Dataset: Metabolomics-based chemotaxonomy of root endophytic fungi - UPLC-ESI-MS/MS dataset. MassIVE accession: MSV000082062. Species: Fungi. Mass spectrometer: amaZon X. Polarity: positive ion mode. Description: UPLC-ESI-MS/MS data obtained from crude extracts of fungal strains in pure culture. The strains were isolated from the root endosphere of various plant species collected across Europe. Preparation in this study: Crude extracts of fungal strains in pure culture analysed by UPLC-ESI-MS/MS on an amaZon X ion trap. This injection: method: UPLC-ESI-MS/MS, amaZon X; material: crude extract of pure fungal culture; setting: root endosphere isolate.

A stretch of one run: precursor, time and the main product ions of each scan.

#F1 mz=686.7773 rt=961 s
{"peak_mz": [225.9282, 275.8654, 461.0219, 553.1465, 560.2719, 604.9599, 605.4314, 607.2592, 607.5203, 608.3160, 609.0568, 643.3041, 667.5446, 669.2720],
 "int": [45, 43, 84, 44, 83, 53, 83, 74, 43, 100, 43, 54, 43, 46]}

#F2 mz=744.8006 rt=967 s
{"peak_mz": [608.3462, 661.3656, 663.3752, 664.2911, 664.5481, 665.4070, 666.3793, 677.9285, 697.5324, 698.9920, 699.5223, 710.0530, 727.5121, 728.4688],
 "int": [18, 9, 36, 100, 29, 16, 18, 9, 7, 15, 11, 9, 11, 8]}

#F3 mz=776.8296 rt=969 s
{"peak_mz": [346.1051, 463.2568, 496.1469, 497.1112, 506.0471, 524.1381, 596.3778, 614.3691, 615.5391, 659.5387, 711.3658, 758.5344, 759.4976, 760.5261],
 "int": [15, 12, 100, 37, 30, 17, 26, 27, 13, 14, 12, 73, 36, 19]}

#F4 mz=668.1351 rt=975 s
{"peak_mz": [283.1629, 315.0217, 316.9909, 326.0844, 424.9906, 530.2404, 553.3345, 584.3489, 585.2437, 586.2769, 586.4338, 587.3041, 588.4010, 589.4517],
 "int": [4, 3, 2, 3, 5, 3, 4, 5, 4, 26, 5, 100, 27, 7]}

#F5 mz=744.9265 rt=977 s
{"peak_mz": [386.9595, 411.1157, 463.0494, 464.0230, 489.0221, 515.1494, 607.2347, 608.1854, 647.3347, 663.5137, 664.3527, 665.3516, 665.5010, 728.3475],
 "int": [6, 11, 7, 7, 10, 8, 8, 12, 6, 13, 100, 19, 6, 6]}

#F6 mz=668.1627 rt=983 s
{"peak_mz": [282.9280, 284.1321, 356.2095, 366.1467, 426.2717, 484.1465, 515.2095, 549.2412, 585.3652, 586.3517, 587.3358, 588.5139, 650.6163, 666.5722],
 "int": [34, 45, 100, 31, 50, 34, 35, 30, 26, 47, 77, 41, 27, 77]}

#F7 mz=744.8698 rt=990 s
{"peak_mz": [391.0277, 463.0783, 502.9438, 519.0846, 609.7161, 615.2767, 657.3340, 659.9773, 662.4903, 664.3896, 665.4772, 699.3983, 710.3692, 726.5220],
 "int": [5, 14, 7, 10, 6, 14, 5, 7, 7, 100, 16, 14, 5, 12]}

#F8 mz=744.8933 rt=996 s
{"peak_mz": [425.0219, 463.1469, 573.3354, 608.2101, 634.3999, 663.2985, 663.6510, 664.3677, 665.0502, 665.4003, 666.4913, 727.3031, 728.4459, 743.3687],
 "int": [4, 6, 6, 5, 5, 9, 4, 100, 5, 14, 5, 7, 6, 12]}

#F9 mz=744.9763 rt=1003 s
{"peak_mz": [295.8969, 411.1469, 463.0747, 489.1469, 547.0542, 587.4760, 608.2983, 627.4598, 661.0535, 663.7252, 664.3349, 665.4117, 697.1782, 728.4429],
 "int": [10, 8, 12, 7, 10, 7, 18, 8, 10, 6, 100, 34, 7, 11]}

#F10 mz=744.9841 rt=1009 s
{"peak_mz": [308.9289, 461.9729, 463.1189, 464.0983, 489.1780, 551.3656, 559.1115, 608.2253, 660.4293, 661.3712, 663.1576, 663.4009, 664.3821, 743.4302],
 "int": [17, 15, 26, 33, 19, 18, 13, 27, 14, 15, 16, 26, 100, 31]}

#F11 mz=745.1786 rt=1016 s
{"peak_mz": [356.8040, 446.9848, 462.9823, 481.0530, 575.3932, 641.4014, 661.1607, 664.3641, 665.4786, 666.0536, 683.4124, 688.1782, 726.5483, 727.8032],
 "int": [20, 28, 37, 18, 23, 17, 30, 100, 26, 18, 27, 23, 22, 18]}

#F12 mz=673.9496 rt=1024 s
{"peak_mz": [392.7097, 393.0781, 394.1165, 395.0121, 433.9596, 458.9980, 475.1470, 560.9601, 589.1289, 593.2676, 601.2095, 646.6465, 654.6888, 659.3967],
 "int": [3, 100, 30, 5, 5, 5, 3, 3, 3, 16, 2, 3, 3, 3]}

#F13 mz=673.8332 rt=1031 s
{"peak_mz": [212.8658, 214.9383, 254.7718, 271.1477, 297.1155, 364.0544, 393.0765, 394.0687, 395.1157, 509.1783, 575.4910, 593.2993, 600.4590, 656.7111],
 "int": [4, 6, 4, 7, 4, 5, 100, 19, 12, 5, 8, 21, 5, 7]}
